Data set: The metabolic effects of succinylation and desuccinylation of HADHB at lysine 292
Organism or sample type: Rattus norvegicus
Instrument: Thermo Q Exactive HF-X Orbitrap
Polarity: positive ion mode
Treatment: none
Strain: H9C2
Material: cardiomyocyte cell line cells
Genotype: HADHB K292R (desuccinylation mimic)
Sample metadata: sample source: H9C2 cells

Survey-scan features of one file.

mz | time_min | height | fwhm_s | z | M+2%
128.107 | 1.89 | 8.7e5 | 15 | - | -
189.112 | 1.89 | 8.7e5 | 7 | - | -
161.081 | 1.89 | 8.3e5 | 13 | - | -
187.065 | 1.89 | 8.2e5 | 7 | - | -
304.183 | 1.90 | 5.0e6 | 5 | 3 | -
186.995 | 1.90 | 3.5e6 | 40 | - | -
180.118 | 1.90 | 1.5e6 | 9 | - | -
289.090 | 1.90 | 1.1e6 | 4 | - | -
520.140 | 1.90 | 9.4e5 | 13 | - | -
144.024 | 1.90 | 9.3e5 | 17 | - | -
266.793 | 1.90 | 8.1e5 | 10 | - | -
158.013 | 1.92 | 1.0e6 | 13 | - | -
142.123 | 1.92 | 8.4e5 | 23 | - | -
257.161 | 1.93 | 2.2e6 | 4 | - | -
175.086 | 1.93 | 1.5e6 | 7 | - | -
369.351 | 1.93 | 1.1e6 | 25 | - | -
231.083 | 1.94 | 1.3e6 | 12 | - | -
384.228 | 1.94 | 1.0e6 | 6 | - | -
281.107 | 1.94 | 1.0e6 | 4 | - | -
139.982 | 1.94 | 9.4e5 | 21 | - | -
216.645 | 1.94 | 9.3e5 | 5 | - | -
396.091 | 1.95 | 5.6e6 | 10 | 1 | -
257.410 | 1.95 | 4.7e6 | 5 | - | -
257.661 | 1.95 | 2.6e6 | 6 | - | -
90.092 | 1.95 | 2.0e6 | 291 | - | -
223.107 | 1.95 | 1.3e6 | 15 | - | -
263.069 | 1.95 | 1.3e6 | 7 | - | -
342.877 | 1.95 | 1.0e6 | 7 | - | -
96.045 | 1.95 | 1.0e6 | 11 | - | -
121.101 | 1.95 | 9.9e5 | 24 | - | -
100.076 | 1.96 | 1.2e7 | 13 | - | -
208.647 | 1.96 | 3.6e6 | 5 | - | -
210.885 | 1.96 | 1.2e6 | 5 | - | -
114.128 | 1.96 | 1.0e6 | 8 | - | -
167.999 | 1.96 | 8.1e5 | 10 | - | -
94.104 | 1.98 | 3.3e6 | 4 | - | -
497.114 | 1.98 | 1.4e6 | 10 | - | -
597.273 | 1.98 | 1.2e6 | 5 | - | -
205.009 | 1.98 | 1.1e6 | 24 | - | -
317.114 | 1.98 | 9.6e5 | 20 | - | -
80.050 | 1.99 | 1.1e7 | 85 | 1 | -
196.097 | 1.99 | 7.5e6 | 6 | - | -
362.060 | 1.99 | 2.5e6 | 12 | - | -
100.113 | 1.99 | 2.3e6 | 7 | - | -
231.207 | 1.99 | 1.9e6 | 9 | - | -
357.097 | 1.99 | 1.3e6 | 7 | - | -
478.784 | 1.99 | 1.3e6 | 4 | - | -
112.076 | 1.99 | 1.2e6 | 25 | - | -
89.080 | 1.99 | 9.5e5 | 14 | - | -
142.086 | 1.99 | 9.3e5 | 18 | - | -
198.098 | 1.99 | 8.7e5 | 14 | - | -
146.117 | 2.00 | 8.4e6 | 8 | - | -
534.616 | 2.00 | 2.6e6 | 4 | 3 | -
136.076 | 2.00 | 2.5e6 | 9 | - | -
405.859 | 2.00 | 2.4e6 | 5 | 3 | -
344.582 | 2.00 | 1.7e6 | 12 | - | -
310.015 | 2.00 | 1.3e6 | 9 | - | -
215.126 | 2.00 | 9.1e5 | 22 | - | -
220.078 | 2.00 | 8.9e5 | 5 | - | -
256.789 | 2.00 | 8.9e5 | 9 | - | -
187.065 | 2.00 | 8.7e5 | 10 | - | -
195.138 | 2.00 | 8.4e5 | 13 | - | -
591.982 | 2.01 | 3.9e6 | 51 | - | -
354.078 | 2.01 | 3.3e6 | 9 | - | -
434.473 | 2.01 | 3.0e6 | 5 | - | -
85.591 | 2.01 | 2.9e6 | 11 | - | -
170.562 | 2.01 | 2.6e6 | 9 | - | -
234.080 | 2.01 | 1.7e6 | 10 | - | -
282.119 | 2.01 | 1.5e6 | 7 | - | -
152.016 | 2.01 | 1.2e6 | 24 | - | -
124.076 | 2.01 | 1.1e6 | 16 | - | -
167.083 | 2.01 | 9.8e5 | 3 | - | -
483.193 | 2.01 | 9.8e5 | 6 | - | -
179.070 | 2.01 | 9.6e5 | 5 | - | -
253.118 | 2.01 | 9.3e5 | 3 | - | -
461.211 | 2.03 | 1.0e7 | 7 | 1 | -
688.155 | 2.03 | 2.7e6 | 9 | - | -
434.723 | 2.03 | 1.7e6 | 4 | - | -
412.465 | 2.03 | 1.5e6 | 5 | - | -
299.091 | 2.03 | 1.4e6 | 7 | - | -
428.748 | 2.03 | 1.4e6 | 4 | - | -
384.039 | 2.03 | 1.4e6 | 9 | - | -
113.116 | 2.03 | 1.3e6 | 13 | - | -
339.056 | 2.03 | 1.3e6 | 9 | - | -
159.055 | 2.03 | 9.1e5 | 5 | - | -
125.060 | 2.03 | 9.1e5 | 24 | - | -
110.025 | 2.03 | 8.9e5 | 14 | - | -
184.097 | 2.04 | 9.9e6 | 7 | 1 | -
264.081 | 2.04 | 7.6e6 | 9 | 1 | -
233.078 | 2.04 | 5.1e6 | 7 | - | -
258.074 | 2.04 | 4.6e6 | 8 | - | -
178.549 | 2.04 | 3.8e6 | 7 | 2 | -
212.150 | 2.04 | 3.0e6 | 7 | - | -
158.035 | 2.04 | 2.8e6 | 8 | - | -
245.096 | 2.04 | 2.1e6 | 11 | - | -
372.014 | 2.04 | 1.7e6 | 8 | - | -
780.028 | 2.04 | 1.6e6 | 7 | - | -
315.064 | 2.04 | 1.5e6 | 10 | - | -
493.148 | 2.04 | 1.3e6 | 7 | - | -
247.077 | 2.04 | 1.1e6 | 7 | - | -
93.599 | 2.04 | 8.2e5 | 5 | - | -
112.051 | 2.04 | 8.1e5 | 11 | - | -
232.154 | 2.05 | 7.7e6 | 11 | 1 | -
307.515 | 2.05 | 2.0e6 | 4 | 3 | -
239.090 | 2.05 | 1.8e6 | 44 | - | -
194.038 | 2.05 | 1.6e6 | 7 | - | -
230.643 | 2.05 | 1.2e6 | 6 | - | -
173.128 | 2.05 | 1.2e6 | 4 | - | -
174.113 | 2.05 | 8.7e5 | 13 | - | -
433.901 | 2.06 | 1.2e6 | 4 | - | -
415.531 | 2.06 | 1.1e6 | 4 | - | -
179.549 | 2.06 | 1.0e6 | 8 | - | -
156.102 | 2.06 | 8.4e5 | 9 | - | -
305.182 | 2.08 | 3.0e6 | 4 | 3 | -
444.031 | 2.08 | 1.6e6 | 16 | - | -
310.113 | 2.08 | 1.0e6 | 19 | - | -
247.129 | 2.09 | 1.8e6 | 14 | - | -
496.265 | 2.09 | 1.3e6 | 8 | - | -
443.907 | 2.10 | 1.1e6 | 7 | - | -
128.143 | 2.11 | 3.7e6 | 42 | - | -
267.146 | 2.11 | 1.1e6 | 12 | - | -
135.117 | 2.11 | 8.7e5 | 10 | - | -
309.664 | 2.13 | 1.7e6 | 6 | - | -
121.028 | 2.13 | 1.2e6 | 25 | - | -
274.092 | 2.14 | 7.7e6 | 7 | 1 | -
391.232 | 2.14 | 6.3e6 | 5 | 2 | -
292.103 | 2.14 | 4.8e6 | 7 | - | -
578.304 | 2.14 | 3.7e6 | 7 | 1 | -
740.356 | 2.14 | 3.7e6 | 6 | 1 | -
354.536 | 2.14 | 3.1e6 | 5 | 3 | -
543.190 | 2.14 | 2.0e6 | 7 | 2 | -
332.931 | 2.14 | 1.6e6 | 5 | - | -
231.170 | 2.14 | 1.6e6 | 8 | - | -
527.216 | 2.14 | 9.7e5 | 7 | - | -
504.769 | 2.14 | 8.9e5 | 4 | - | -
206.992 | 2.14 | 8.5e5 | 22 | - | -
126.033 | 2.14 | 8.2e5 | 7 | - | -
94.104 | 2.15 | 3.4e6 | 5 | - | -
203.139 | 2.15 | 2.4e6 | 9 | - | -
260.481 | 2.15 | 2.0e6 | 3 | 3 | -
390.217 | 2.15 | 1.4e6 | 5 | - | -
222.170 | 2.15 | 1.2e6 | 22 | - | -
405.884 | 2.15 | 1.2e6 | 7 | - | -
333.182 | 2.15 | 1.1e6 | 10 | - | -
454.157 | 2.15 | 1.1e6 | 5 | - | -
332.182 | 2.15 | 1.0e6 | 4 | - | -
279.196 | 2.15 | 8.9e5 | 6 | - | -
152.995 | 2.15 | 8.5e5 | 24 | - | -
392.147 | 2.16 | 4.1e6 | 7 | 1 | -
472.156 | 2.16 | 1.6e6 | 6 | - | -
336.514 | 2.16 | 1.4e6 | 6 | - | -
346.880 | 2.16 | 1.1e6 | 3 | - | -
535.200 | 2.16 | 9.5e5 | 5 | - | -
122.060 | 2.16 | 9.2e5 | 14 | - | -
426.001 | 2.18 | 2.0e6 | 9 | - | -
130.492 | 2.18 | 1.9e6 | 35 | - | -
716.308 | 2.18 | 1.8e6 | 8 | - | -
610.178 | 2.18 | 1.3e6 | 5 | - | -
115.087 | 2.18 | 1.1e6 | 7 | - | -
611.183 | 2.18 | 1.0e6 | 8 | - | -
593.157 | 2.18 | 9.3e5 | 10 | - | -
98.097 | 2.18 | 8.6e5 | 13 | - | -
539.292 | 2.19 | 4.9e6 | 5 | 3 | -
258.663 | 2.19 | 2.6e6 | 6 | - | -
426.251 | 2.19 | 2.0e6 | 5 | - | -
551.966 | 2.19 | 9.8e5 | 10 | - | -
114.055 | 2.20 | 3.8e6 | 14 | - | -
223.021 | 2.20 | 2.9e6 | 7 | - | -
119.086 | 2.20 | 1.3e6 | 25 | - | -
297.083 | 2.20 | 1.3e6 | 4 | - | -
98.513 | 2.21 | 8.4e6 | 166 | - | -
86.061 | 2.21 | 8.3e6 | 10 | - | -
620.934 | 2.21 | 6.8e6 | 50 | 1 | -
146.081 | 2.21 | 6.0e6 | 7 | - | -
247.114 | 2.21 | 4.7e6 | 5 | - | -
85.591 | 2.21 | 3.2e6 | 13 | - | -
265.172 | 2.21 | 2.6e6 | 4 | - | -
439.716 | 2.21 | 2.1e6 | 7 | - | -
82.538 | 2.21 | 1.4e6 | 41 | - | -
508.005 | 2.23 | 7.6e6 | 39 | - | -
233.636 | 2.23 | 7.1e6 | 5 | - | -
168.064 | 2.23 | 6.6e6 | 7 | - | -
229.155 | 2.23 | 5.6e6 | 13 | - | -
270.136 | 2.23 | 3.9e6 | 4 | - | -
279.685 | 2.23 | 3.6e6 | 6 | 2 | -
290.515 | 2.23 | 2.4e6 | 7 | - | -
164.101 | 2.23 | 2.3e6 | 5 | - | -
429.239 | 2.23 | 1.6e6 | 12 | - | -
173.079 | 2.24 | 1.1e7 | 8 | - | -
136.106 | 2.24 | 1.0e7 | 5 | - | -
147.099 | 2.24 | 8.9e6 | 5 | - | -
137.113 | 2.24 | 8.6e6 | 5 | - | -
123.097 | 2.24 | 7.5e6 | 7 | - | -
174.085 | 2.24 | 7.4e6 | 6 | - | -
190.084 | 2.24 | 4.4e6 | 5 | - | -
134.090 | 2.24 | 3.8e6 | 5 | - | -
111.044 | 2.24 | 1.8e6 | 27 | - | -
162.110 | 2.24 | 1.7e6 | 7 | - | -
94.074 | 2.24 | 1.7e6 | 4 | - | -
98.981 | 2.24 | 1.6e6 | 4 | - | -
102.614 | 2.24 | 1.5e6 | 12 | - | -
130.142 | 2.24 | 1.4e6 | 40 | - | -
149.079 | 2.25 | 1.0e7 | 5 | - | -
157.084 | 2.25 | 1.0e7 | 7 | - | -
149.112 | 2.25 | 9.4e6 | 5 | - | -
414.220 | 2.25 | 8.4e6 | 5 | 1 | -
254.092 | 2.25 | 8.0e6 | 7 | - | -
121.084 | 2.25 | 7.7e6 | 6 | - | -
249.061 | 2.25 | 6.7e6 | 6 | - | -
419.249 | 2.25 | 6.4e6 | 5 | - | -
142.065 | 2.25 | 4.1e6 | 6 | - | -
133.084 | 2.25 | 3.4e6 | 5 | - | -
208.116 | 2.25 | 3.2e6 | 5 | - | -
231.104 | 2.25 | 1.9e6 | 4 | - | -
95.080 | 2.25 | 1.6e6 | 5 | - | -
79.587 | 2.25 | 1.6e6 | 25 | - | -
136.112 | 2.25 | 1.6e6 | 11 | - | -
153.011 | 2.25 | 1.3e6 | 37 | - | -
184.083 | 2.25 | 1.3e6 | 29 | - | -
135.100 | 2.25 | 1.1e6 | 6 | - | -
145.084 | 2.26 | 7.1e6 | 4 | - | -
117.058 | 2.26 | 6.7e6 | 5 | - | -
143.073 | 2.26 | 6.6e6 | 6 | - | -
130.065 | 2.26 | 6.5e6 | 7 | - | -
115.054 | 2.26 | 5.1e6 | 4 | - | -
120.077 | 2.26 | 1.7e6 | 13 | - | -
112.896 | 2.26 | 1.2e6 | 75 | - | -
115.095 | 2.26 | 1.1e6 | 23 | - | -
409.187 | 2.28 | 3.6e6 | 4 | - | -
160.076 | 2.28 | 3.3e6 | 4 | - | -
536.298 | 2.28 | 2.3e6 | 6 | - | -
106.050 | 2.28 | 1.3e6 | 51 | - | -
350.705 | 2.29 | 1.5e6 | 5 | - | -
445.120 | 2.29 | 1.2e6 | 24 | - | -
150.092 | 2.29 | 1.1e6 | 7 | - | -
401.251 | 2.30 | 1.7e6 | 6 | - | -
165.051 | 2.30 | 1.5e6 | 106 | - | -
302.144 | 2.30 | 1.3e6 | 22 | - | -
275.110 | 2.30 | 1.2e6 | 5 | - | -
110.025 | 2.30 | 1.2e6 | 15 | - | -
171.101 | 2.30 | 1.1e6 | 63 | - | -
124.039 | 2.30 | 9.5e5 | 5 | - | -
187.094 | 2.31 | 5.4e6 | 4 | - | -
484.744 | 2.31 | 5.1e6 | 4 | 1 | -
705.029 | 2.31 | 2.8e6 | 4 | 3 | -
529.779 | 2.31 | 1.9e6 | 4 | - | -
181.993 | 2.31 | 1.1e6 | 19 | - | -
98.061 | 2.31 | 1.1e6 | 75 | - | -
102.617 | 2.33 | 1.0e7 | 52 | - | -
566.691 | 2.33 | 8.4e6 | 4 | 1 | -
529.028 | 2.33 | 8.2e6 | 4 | 2 | -
708.357 | 2.33 | 6.9e6 | 6 | - | -
410.106 | 2.33 | 4.9e6 | 7 | - | -
567.488 | 2.33 | 3.1e6 | 7 | - | -
708.113 | 2.33 | 2.7e6 | 6 | - | -
231.170 | 2.33 | 2.3e6 | 6 | - | -
355.613 | 2.33 | 1.2e6 | 9 | - | -
200.997 | 2.33 | 1.2e6 | 4 | - | -
152.016 | 2.33 | 9.5e5 | 34 | - | -
566.886 | 2.34 | 1.1e7 | 5 | - | -
567.089 | 2.34 | 9.6e6 | 5 | - | -
201.072 | 2.34 | 6.5e6 | 6 | - | -
567.292 | 2.34 | 6.1e6 | 7 | - | -
708.104 | 2.34 | 4.6e6 | 6 | 2 | -
708.862 | 2.34 | 2.8e6 | 7 | - | -
246.009 | 2.34 | 2.3e6 | 4 | - | -
181.122 | 2.34 | 1.0e6 | 17 | - | -
146.981 | 2.34 | 9.2e5 | 19 | - | -
182.081 | 2.34 | 8.9e5 | 21 | - | -
244.012 | 2.35 | 5.6e6 | 5 | - | -
529.982 | 2.35 | 2.2e6 | 23 | - | -
222.029 | 2.35 | 2.1e6 | 5 | - | -
130.492 | 2.35 | 2.0e6 | 7 | - | -
112.076 | 2.35 | 1.8e6 | 10 | - | -
922.423 | 2.35 | 1.6e6 | 3 | - | -
143.007 | 2.35 | 1.5e6 | 4 | - | -
99.513 | 2.35 | 1.3e6 | 15 | - | -
103.055 | 2.35 | 9.8e5 | 7 | - | -
262.907 | 2.35 | 9.7e5 | 21 | - | -
83.050 | 2.35 | 9.0e5 | 28 | - | -
119.073 | 2.36 | 1.2e7 | 5 | - | -
273.169 | 2.36 | 8.4e6 | 4 | 2 | -
81.521 | 2.36 | 5.7e6 | 84 | - | -
141.010 | 2.36 | 5.2e6 | 5 | - | -
564.295 | 2.36 | 4.1e6 | 5 | 2 | -
97.992 | 2.36 | 2.8e6 | 205 | - | -
137.015 | 2.36 | 2.3e6 | 6 | - | -
142.086 | 2.36 | 1.8e6 | 8 | - | -
121.065 | 2.36 | 1.5e6 | 12 | - | -
262.148 | 2.36 | 1.2e6 | 8 | - | -
153.034 | 2.36 | 1.1e6 | 17 | - | -
234.080 | 2.36 | 1.1e6 | 5 | - | -
138.055 | 2.36 | 8.6e5 | 27 | - | -
157.122 | 2.36 | 8.4e5 | 28 | - | -
155.039 | 2.36 | 8.4e5 | 4 | - | -
177.112 | 2.36 | 8.1e5 | 4 | - | -
277.105 | 2.38 | 8.7e6 | 7 | 1 | -
91.055 | 2.38 | 7.5e6 | 11 | - | -
320.167 | 2.38 | 4.1e6 | 4 | - | -
618.812 | 2.38 | 2.5e6 | 4 | - | -
678.850 | 2.38 | 2.2e6 | 4 | - | -
619.060 | 2.38 | 2.0e6 | 4 | - | -
241.074 | 2.38 | 1.7e6 | 6 | - | -
153.041 | 2.38 | 1.1e6 | 9 | - | -
355.070 | 2.38 | 1.0e6 | 26 | - | -
351.215 | 2.38 | 8.5e5 | 6 | - | -
251.000 | 2.38 | 8.3e5 | 32 | - | -
678.605 | 2.39 | 5.0e6 | 4 | - | -
494.714 | 2.39 | 4.8e6 | 5 | 2 | -
85.591 | 2.39 | 3.8e6 | 14 | - | -
679.107 | 2.39 | 1.6e6 | 6 | - | -
351.191 | 2.39 | 1.5e6 | 4 | - | -
82.066 | 2.39 | 1.0e6 | 23 | - | -
192.069 | 2.39 | 9.9e5 | 10 | - | -
261.144 | 2.40 | 9.0e6 | 12 | - | -
678.359 | 2.40 | 2.7e6 | 5 | - | -
89.080 | 2.40 | 1.1e6 | 28 | - | -
321.988 | 2.40 | 1.1e6 | 7 | - | -
725.320 | 2.40 | 1.0e6 | 6 | - | -
256.263 | 2.40 | 9.2e5 | 21 | - | -
121.101 | 2.40 | 8.0e5 | 28 | - | -
513.938 | 2.41 | 6.1e6 | 4 | 3 | -
381.526 | 2.41 | 5.3e6 | 4 | 3 | -
651.323 | 2.41 | 1.9e6 | 3 | - | -
347.136 | 2.41 | 1.7e6 | 4 | - | -
651.072 | 2.41 | 1.2e6 | 4 | - | -
121.028 | 2.41 | 9.8e5 | 12 | - | -
343.540 | 2.41 | 9.8e5 | 4 | - | -
201.089 | 2.41 | 8.7e5 | 27 | - | -
236.957 | 2.41 | 8.3e5 | 23 | - | -
365.588 | 2.42 | 4.7e6 | 7 | 2 | -
730.169 | 2.42 | 4.5e6 | 8 | 1 | -
94.104 | 2.42 | 2.8e6 | 4 | - | -
350.212 | 2.42 | 2.8e6 | 3 | 2 | -
451.199 | 2.42 | 2.0e6 | 5 | 2 | -
284.649 | 2.42 | 1.5e6 | 6 | - | -
191.008 | 2.42 | 1.3e6 | 7 | - | -
333.545 | 2.42 | 1.2e6 | 4 | - | -
752.149 | 2.42 | 1.1e6 | 7 | - | -
416.601 | 2.42 | 9.3e5 | 3 | - | -
197.128 | 2.42 | 9.2e5 | 8 | - | -
124.059 | 2.42 | 9.1e5 | 23 | - | -
478.160 | 2.42 | 8.8e5 | 4 | - | -
901.393 | 2.44 | 4.7e6 | 6 | 1 | -
490.762 | 2.44 | 1.9e6 | 4 | 2 | -
244.658 | 2.44 | 1.8e6 | 4 | - | -
379.426 | 2.44 | 1.3e6 | 8 | - | -
124.040 | 2.44 | 9.0e5 | 22 | - | -
84.081 | 2.45 | 1.1e7 | 6 | - | -
593.266 | 2.45 | 2.9e6 | 5 | 2 | -
241.172 | 2.45 | 1.9e6 | 4 | - | -
923.371 | 2.45 | 1.2e6 | 4 | - | -
231.121 | 2.46 | 5.7e6 | 7 | 1 | -
571.303 | 2.46 | 5.3e6 | 4 | - | -
681.862 | 2.46 | 1.8e6 | 10 | 2 | -
423.729 | 2.46 | 1.2e6 | 4 | - | -
395.208 | 2.46 | 1.2e6 | 4 | - | -
260.151 | 2.46 | 1.0e6 | 4 | - | -
327.148 | 2.46 | 8.7e5 | 5 | - | -
275.161 | 2.46 | 8.0e5 | 7 | - | -
221.577 | 2.47 | 3.7e6 | 7 | 2 | -
295.094 | 2.47 | 3.4e6 | 6 | - | -
442.146 | 2.47 | 2.8e6 | 7 | - | -
209.139 | 2.47 | 1.3e6 | 6 | - | -
288.164 | 2.49 | 3.1e6 | 5 | 2 | -
682.110 | 2.49 | 2.0e6 | 7 | 2 | -
313.165 | 2.49 | 1.3e6 | 3 | - | -
85.085 | 2.49 | 9.7e5 | 33 | - | -
336.699 | 2.49 | 9.3e5 | 4 | - | -
307.698 | 2.49 | 9.1e5 | 8 | - | -
255.090 | 2.50 | 2.6e6 | 8 | - | -
135.102 | 2.50 | 1.0e6 | 7 | - | -
498.270 | 2.50 | 8.2e5 | 3 | - | -
143.107 | 2.51 | 2.8e6 | 13 | - | -
291.144 | 2.51 | 2.5e6 | 5 | - | -
248.095 | 2.51 | 2.2e6 | 6 | - | -
370.231 | 2.51 | 1.4e6 | 8 | 3 | -
245.187 | 2.51 | 1.4e6 | 5 | - | -
354.210 | 2.51 | 1.4e6 | 13 | - | -
217.155 | 2.51 | 1.1e6 | 6 | - | -
498.760 | 2.51 | 9.8e5 | 3 | - | -
299.700 | 2.53 | 3.9e6 | 5 | - | -
659.336 | 2.53 | 1.9e6 | 5 | 2 | -
365.210 | 2.54 | 2.4e6 | 5 | 2 | -
237.123 | 2.54 | 1.4e6 | 5 | - | -
295.130 | 2.54 | 1.2e6 | 8 | - | -
529.984 | 2.54 | 9.9e5 | 17 | - | -
93.070 | 2.54 | 9.3e5 | 29 | - | -
143.034 | 2.55 | 2.1e6 | 62 | - | -
407.228 | 2.55 | 1.8e6 | 5 | - | -
338.688 | 2.55 | 1.0e6 | 4 | - | -
83.086 | 2.55 | 9.9e5 | 13 | - | -
169.122 | 2.55 | 8.2e5 | 32 | - | -
210.009 | 2.55 | 8.0e5 | 26 | - | -
314.705 | 2.56 | 5.9e6 | 4 | 2 | -
213.983 | 2.56 | 1.9e6 | 118 | - | -
439.102 | 2.56 | 1.2e6 | 6 | - | -
390.224 | 2.56 | 1.0e6 | 3 | - | -
95.044 | 2.56 | 9.5e5 | 17 | - | -
318.692 | 2.56 | 8.3e5 | 5 | - | -
